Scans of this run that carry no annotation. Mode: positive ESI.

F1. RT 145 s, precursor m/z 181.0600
strong (>30%): 97.969 141.958
medium (5-30%): 98.962 100.932 113.964 135.044 153.057 163.039
weak (<5%): 98.974 99.935 100.957 107.050 138.999 139.037 142.957

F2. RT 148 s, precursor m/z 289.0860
strong (>30%): 139.040
medium (5-30%): 123.044 140.043 147.045 151.041 163.039 165.056 205.050 206.939
weak (<5%): 179.069 207.065 208.976 271.059

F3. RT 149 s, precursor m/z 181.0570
strong (>30%): 97.969
medium (5-30%): 98.962 100.933 100.957 113.965 141.958 163.040
weak (<5%): 56.943 74.952 95.974 98.974 138.998 140.954

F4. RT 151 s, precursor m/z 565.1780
strong (>30%): 379.081 409.092 427.103 445.111 481.114 499.124 511.124 529.134 547.145
medium (5-30%): 391.080 397.092 428.106 451.102 457.111 469.112 493.113 512.126 530.137

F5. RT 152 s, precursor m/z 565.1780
strong (>30%): 409.092 427.102 481.114 499.124 511.124 529.134 547.144
medium (5-30%): 379.082 391.081 410.095 428.106 445.108 457.111 475.118 493.112 512.127 530.137 548.147

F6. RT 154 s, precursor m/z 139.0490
strong (>30%): 98.962 98.984 102.013
medium (5-30%): 60.987 80.977 86.004 96.962 100.958 111.044 121.029 121.970
weak (<5%): 80.946 97.032 98.013 99.961 120.024

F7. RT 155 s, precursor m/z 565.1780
strong (>30%): 379.081 397.091 409.091 415.101 427.102 445.113 451.101 457.113 469.112 481.112 493.113 499.124 511.124 529.133 547.143 548.149
medium (5-30%): 439.103 530.139

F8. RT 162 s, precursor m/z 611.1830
strong (>30%): 303.047
medium (5-30%): 85.029 139.040 145.051 153.016 186.122 250.105 262.111 287.060 304.058 316.123 362.182 406.086 416.717 425.087 449.110 465.102 526.096

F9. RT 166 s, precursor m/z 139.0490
strong (>30%): 98.962 98.984 100.957 102.014 121.029
medium (5-30%): 56.964 60.986 65.039 80.973 93.035 96.963 97.970 99.962 110.070 111.045 120.023 121.973
weak (<5%): 80.943

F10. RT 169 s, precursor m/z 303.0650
strong (>30%): 153.018 179.035
medium (5-30%): 111.010 133.029 139.040 161.021 177.053 180.038 203.034 269.045 287.055
weak (<5%): 153.057 192.994 229.052 285.040

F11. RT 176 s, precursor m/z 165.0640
strong (>30%): 84.961 124.957
medium (5-30%): 83.928 94.964 108.962 113.964 119.051 125.952 125.962 126.957 127.969 142.967 147.046
weak (<5%): 84.939 95.962 97.944 122.964 127.955

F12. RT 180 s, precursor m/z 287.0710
strong (>30%): 139.040 231.066
medium (5-30%): 123.046 146.031 147.043 153.018 168.921 187.081 203.072 205.052 206.936 207.938 249.048
weak (<5%): 151.040 217.049 230.142 261.037

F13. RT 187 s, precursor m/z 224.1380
strong (>30%): 165.056
medium (5-30%): 79.054 93.070 97.969 101.950 113.963 119.050 121.065 141.959 158.995 166.059 166.085 168.077 210.076
weak (<5%): 98.974 140.080 165.081 207.098

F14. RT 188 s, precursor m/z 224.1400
strong (>30%): 121.066 165.056
medium (5-30%): 79.054 93.070 97.969 101.951 141.960 158.995 166.057
weak (<5%): 58.066 91.056 119.048 137.961 207.097

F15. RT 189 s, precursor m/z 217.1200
strong (>30%): 111.045 155.071 173.081
medium (5-30%): 83.049 101.061 127.076 156.074 174.085 199.096
weak (<5%): 89.060 129.056

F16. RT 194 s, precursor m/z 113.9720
strong (>30%): 58.063 59.076 72.937 77.011 77.039 80.030 88.025 95.023
medium (5-30%): 97.100

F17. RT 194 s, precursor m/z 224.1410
strong (>30%): 165.055
medium (5-30%): 79.054 93.070 97.968 101.949 119.050 121.064 141.958 166.059
weak (<5%): 58.065 94.075 113.964

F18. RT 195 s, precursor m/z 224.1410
strong (>30%): 93.071 165.055
medium (5-30%): 79.054 97.970 101.950 121.065 138.970 141.960 166.059
weak (<5%): 58.066 60.081 91.054

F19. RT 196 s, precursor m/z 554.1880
strong (>30%): 250.107
medium (5-30%): 205.050 251.110 262.107 384.145

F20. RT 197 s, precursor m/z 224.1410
strong (>30%): 121.066 165.055
medium (5-30%): 79.055 93.071 97.969 101.950 141.960 166.058
weak (<5%): 60.079 119.048

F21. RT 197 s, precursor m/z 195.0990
strong (>30%): 135.117 138.067 179.107
medium (5-30%): 72.937 93.070 105.071 107.086 113.965 133.102 136.121 161.096 180.110
weak (<5%): 110.071 119.085 135.043 137.096 139.070 151.112

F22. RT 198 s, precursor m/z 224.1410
strong (>30%): 165.056
medium (5-30%): 60.080 93.070 97.970 101.950 119.051 121.065 141.959 166.056
weak (<5%): 79.056 91.054 122.068 167.067

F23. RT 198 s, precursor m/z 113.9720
strong (>30%): 77.038
medium (5-30%): 51.021 58.067 59.073 67.058 72.044 72.936 89.038 91.056 96.048 98.060

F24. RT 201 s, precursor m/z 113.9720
strong (>30%): 58.066 59.072 72.937 74.098 77.040 91.003 113.968
medium (5-30%): 72.998 77.048 79.052 89.038 91.058 95.030 102.062

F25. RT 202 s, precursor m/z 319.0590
strong (>30%): 137.054 151.038 171.034 190.009 191.119 199.933 203.070 205.071 205.109 212.138 217.047 220.246 222.800 231.265 240.931 255.010 270.088 279.096

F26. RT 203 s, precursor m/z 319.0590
strong (>30%): 167.034
medium (5-30%): 84.056 123.043 123.065 139.043 147.043 165.017 165.057 168.038 201.051 217.199 279.049 281.051
weak (<5%): 85.033 105.874 153.052 238.042 295.100

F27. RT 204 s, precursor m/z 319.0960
strong (>30%): 167.034
medium (5-30%): 52.936 66.062 68.071 105.069 123.048 125.024 139.051 147.034 147.046 161.053 165.055 174.973 197.038 238.031 279.005 279.058 302.990

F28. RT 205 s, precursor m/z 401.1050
strong (>30%): 139.040 235.062 263.056
medium (5-30%): 140.043 167.033 205.048 217.051 229.046 236.065 264.058
weak (<5%): 233.048 236.051 262.050 313.066 337.066 355.086 382.066

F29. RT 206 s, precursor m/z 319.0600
strong (>30%): 131.051
medium (5-30%): 56.073 88.893 99.041 136.938 139.038 149.057 153.018 165.034 200.204 217.102 259.060 263.051 301.106 303.143
weak (<5%): 147.046 148.050 274.048

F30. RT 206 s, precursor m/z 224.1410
strong (>30%): 165.055
medium (5-30%): 93.070 97.969 101.951 121.065 141.959 166.060
weak (<5%): 58.065 113.963 119.047 122.069 137.966 182.961

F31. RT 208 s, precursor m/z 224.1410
strong (>30%): 93.070 165.055
medium (5-30%): 79.054 97.968 101.950 119.049 121.065 122.069 141.960 166.058
weak (<5%): 58.064 97.978 137.963 182.962

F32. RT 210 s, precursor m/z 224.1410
strong (>30%): 121.064 165.056
medium (5-30%): 79.055 93.070 97.969 101.950 119.049 166.059
weak (<5%): 91.055 122.067 138.972 141.958

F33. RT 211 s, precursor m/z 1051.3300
strong (>30%): 147.045 303.049 309.098
medium (5-30%): 85.029 145.050 279.084 291.089 304.055 310.100 441.137 455.155
weak (<5%): 163.060 165.055 279.109 311.104 442.144

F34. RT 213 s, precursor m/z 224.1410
strong (>30%): 121.066 165.055
medium (5-30%): 79.053 93.071 97.969 101.951 141.961 166.061
weak (<5%): 98.965 119.048

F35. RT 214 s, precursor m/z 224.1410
strong (>30%): 93.070 165.055
medium (5-30%): 79.054 97.970 101.950 121.065 141.956 166.061
weak (<5%): 58.066 119.052 182.961

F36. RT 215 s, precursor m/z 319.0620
strong (>30%): 71.039 123.041 139.042 167.034
medium (5-30%): 140.163 153.020 153.039 159.111 165.061 179.198 207.077 240.263 254.019 261.141 263.049 281.071 282.274 292.125

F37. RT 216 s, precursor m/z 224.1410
strong (>30%): 93.070 121.065 165.055
medium (5-30%): 79.055 97.969 101.950 141.959 166.059
weak (<5%): 58.066 60.080 119.049 122.068 138.974 142.978

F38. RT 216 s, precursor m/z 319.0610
strong (>30%): 102.886 130.165 139.032 147.042 153.029 156.995 167.030 179.032 185.063 201.007 220.031 223.179 234.861 239.045 256.300 278.980 285.122 307.239

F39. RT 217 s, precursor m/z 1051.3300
strong (>30%): 147.045 303.050 309.098
medium (5-30%): 85.028 127.038 145.050 148.047 279.087 279.104 291.087 304.055 310.100 441.138 455.152
weak (<5%): 163.060 243.083 293.103 611.143

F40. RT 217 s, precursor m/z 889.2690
strong (>30%): 147.045 303.051 309.097
medium (5-30%): 129.056 148.049 279.088 291.085 304.053 310.101 441.140
weak (<5%): 85.029 165.057 293.102 455.154 587.196

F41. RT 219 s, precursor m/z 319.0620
strong (>30%): 61.925 76.885 95.078 97.070 98.049 121.071 137.020 139.032 163.040 174.942 176.021 185.819 186.999 211.860 221.044 229.052 273.044 276.197

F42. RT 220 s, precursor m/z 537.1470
strong (>30%): 147.045 319.076 491.105
medium (5-30%): 73.028 175.075 257.026 278.062 297.114 311.124 329.051 347.064 349.085 365.073 389.077 394.106 432.088 475.111 492.111

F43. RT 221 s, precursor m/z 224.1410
strong (>30%): 165.055
medium (5-30%): 79.055 93.071 97.968 101.950 119.049 121.065 166.058
weak (<5%): 94.073 137.964 138.975

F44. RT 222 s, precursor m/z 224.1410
strong (>30%): 165.055
medium (5-30%): 93.070 97.969 101.950 121.065 166.059
weak (<5%): 79.054 119.050 122.067 141.935 141.960 182.965

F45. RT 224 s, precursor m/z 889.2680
strong (>30%): 147.045 303.049 309.096
medium (5-30%): 129.055 148.046 261.076 279.086 291.085 304.051 310.103 383.230 611.132
weak (<5%): 85.028 115.038 243.082 293.101 441.142 455.152

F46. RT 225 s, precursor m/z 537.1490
strong (>30%): 147.045 394.105 491.108
medium (5-30%): 72.080 73.029 139.037 148.049 273.033 319.075 347.066 347.085 348.077 351.046 365.074 389.075 407.084 453.098 495.107

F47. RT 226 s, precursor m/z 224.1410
strong (>30%): 93.070 165.055
medium (5-30%): 60.080 79.054 97.969 101.949 121.064 166.057
weak (<5%): 113.967 137.966 141.936 141.958 142.978

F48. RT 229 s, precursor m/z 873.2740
strong (>30%): 147.044 287.055 309.097
medium (5-30%): 85.028 129.055 147.066 148.047 279.083 288.058 291.085 310.098 441.137 455.155
weak (<5%): 165.055 279.101 293.099 311.102 442.143

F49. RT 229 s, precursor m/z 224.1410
strong (>30%): 93.071 121.066 165.055
medium (5-30%): 97.969 101.950 119.050 122.068 166.060
weak (<5%): 79.054 91.056 141.960 182.962

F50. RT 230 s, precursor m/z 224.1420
strong (>30%): 93.071 165.055
medium (5-30%): 79.054 97.968 101.950 121.066 141.962 166.058
weak (<5%): 58.065 60.082 94.076 122.068 137.964 182.963

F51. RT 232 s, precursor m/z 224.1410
strong (>30%): 93.071 121.065 165.055
medium (5-30%): 79.054 97.969 101.950 119.047 166.059
weak (<5%): 60.081 137.965 141.937 141.959

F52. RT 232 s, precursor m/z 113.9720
strong (>30%): 72.935 77.040 82.928 87.044
medium (5-30%): 58.068 59.077 75.030 77.068 81.071 86.102 91.998 93.922 102.054

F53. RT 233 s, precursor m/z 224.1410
strong (>30%): 165.056
medium (5-30%): 58.065 79.055 93.071 97.970 101.950 121.066 122.068 166.059
weak (<5%): 91.054 119.048 137.964 141.957

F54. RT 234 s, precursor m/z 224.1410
strong (>30%): 93.070 165.055
medium (5-30%): 58.065 79.054 97.969 101.951 121.066 166.057
weak (<5%): 60.083 141.961 182.961

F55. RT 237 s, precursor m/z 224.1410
strong (>30%): 165.055
medium (5-30%): 79.054 93.070 97.970 101.951 121.065 137.967 141.959 166.061
weak (<5%): 60.082 119.049 122.067 138.972 141.935 182.966

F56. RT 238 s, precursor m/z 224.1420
strong (>30%): 93.069 121.065 165.055
medium (5-30%): 79.053 97.969 101.949 141.960 166.059
weak (<5%): 119.050 122.067 182.960

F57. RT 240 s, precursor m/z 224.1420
strong (>30%): 165.055
medium (5-30%): 79.055 93.070 97.968 101.950 121.065 166.058
weak (<5%): 60.082 113.965 119.049 122.069 137.964 141.936 141.959

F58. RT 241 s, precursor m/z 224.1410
strong (>30%): 165.055
medium (5-30%): 79.054 93.071 97.969 101.950 121.065 122.067 141.959 166.060
weak (<5%): 58.065 119.049 137.966 142.975 154.051

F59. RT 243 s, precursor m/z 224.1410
strong (>30%): 93.070 121.065 165.055
medium (5-30%): 79.054 97.970 101.950 166.060
weak (<5%): 58.064 99.968 119.051 137.964 141.960 182.961

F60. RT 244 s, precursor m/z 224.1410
strong (>30%): 93.071 165.055
medium (5-30%): 79.054 97.970 101.951 121.066 141.960 166.059
weak (<5%): 58.064 122.068 137.965 182.961

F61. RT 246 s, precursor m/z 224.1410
strong (>30%): 93.070 121.066 165.056
medium (5-30%): 79.054 97.969 101.950 119.050 166.059
weak (<5%): 94.074 141.955

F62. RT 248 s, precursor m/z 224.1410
strong (>30%): 93.070 165.055
medium (5-30%): 97.970 101.950 121.065 141.958 166.057
weak (<5%): 58.064 79.055 91.053 119.050 182.964

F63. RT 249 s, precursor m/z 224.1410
strong (>30%): 165.055
medium (5-30%): 79.054 93.071 97.970 101.951 121.066 141.958 142.980 166.060
weak (<5%): 91.058 138.973 182.962

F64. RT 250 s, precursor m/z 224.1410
strong (>30%): 93.070 165.055
medium (5-30%): 79.055 97.969 101.950 121.065 141.959 166.057
weak (<5%): 58.066 91.055 119.049 138.973

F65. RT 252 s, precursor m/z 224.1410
strong (>30%): 93.071 121.065 165.055
medium (5-30%): 79.054 97.970 101.950 141.957 166.059
weak (<5%): 91.055 94.072 138.972

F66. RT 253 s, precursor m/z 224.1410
strong (>30%): 93.070 121.065 165.056
medium (5-30%): 79.054 97.969 101.951 141.960 166.059
weak (<5%): 58.066 99.971 119.048

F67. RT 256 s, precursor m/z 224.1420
strong (>30%): 93.070 165.054
medium (5-30%): 58.064 79.053 97.971 101.949 121.066 141.961 166.058
weak (<5%): 60.081 122.068 137.966 142.976 167.062

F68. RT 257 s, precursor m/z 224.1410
strong (>30%): 165.055
medium (5-30%): 79.054 93.070 97.968 101.950 121.065 141.960 166.059
weak (<5%): 141.936 145.930

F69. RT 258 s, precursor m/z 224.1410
strong (>30%): 93.070 165.055
medium (5-30%): 79.054 97.969 101.950 119.051 121.066 166.059
weak (<5%): 60.082 91.055 141.958

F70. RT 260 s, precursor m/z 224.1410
strong (>30%): 93.071 165.056
medium (5-30%): 79.056 97.970 101.950 121.065 141.960 166.063
weak (<5%): 94.071 119.050 142.978 166.053

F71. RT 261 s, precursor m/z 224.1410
strong (>30%): 93.070 165.055
medium (5-30%): 79.055 97.968 101.950 121.066 141.959 166.060
weak (<5%): 58.065 60.080 122.070 141.933

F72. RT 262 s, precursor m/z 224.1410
strong (>30%): 165.056
medium (5-30%): 79.055 93.071 97.970 101.951 121.066 141.959 166.059
weak (<5%): 60.081 91.055 119.050 122.067 137.968

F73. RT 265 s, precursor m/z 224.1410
strong (>30%): 93.070 121.065 165.055
medium (5-30%): 79.055 94.075 97.971 101.951 119.049 141.956 166.060 182.962
weak (<5%): 58.065 60.084 99.968 122.068 142.977

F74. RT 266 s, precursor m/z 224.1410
strong (>30%): 93.071 121.065 165.055
medium (5-30%): 79.055 97.969 101.950 141.961 142.976 166.057
weak (<5%): 58.064 94.073 137.964 138.972

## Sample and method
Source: Camellia sinensis
Study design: Interlaboratory comparison of untargeted mass spectrometry data on green tea samples. Tea samples were each analysed in triplicate to assess sources of variability between labs and instruments.
Material: green tea
Title: Interlaboratory Comparison of Untargeted Mass Spectrometry Data Uncovers Underlying Causes for Variability
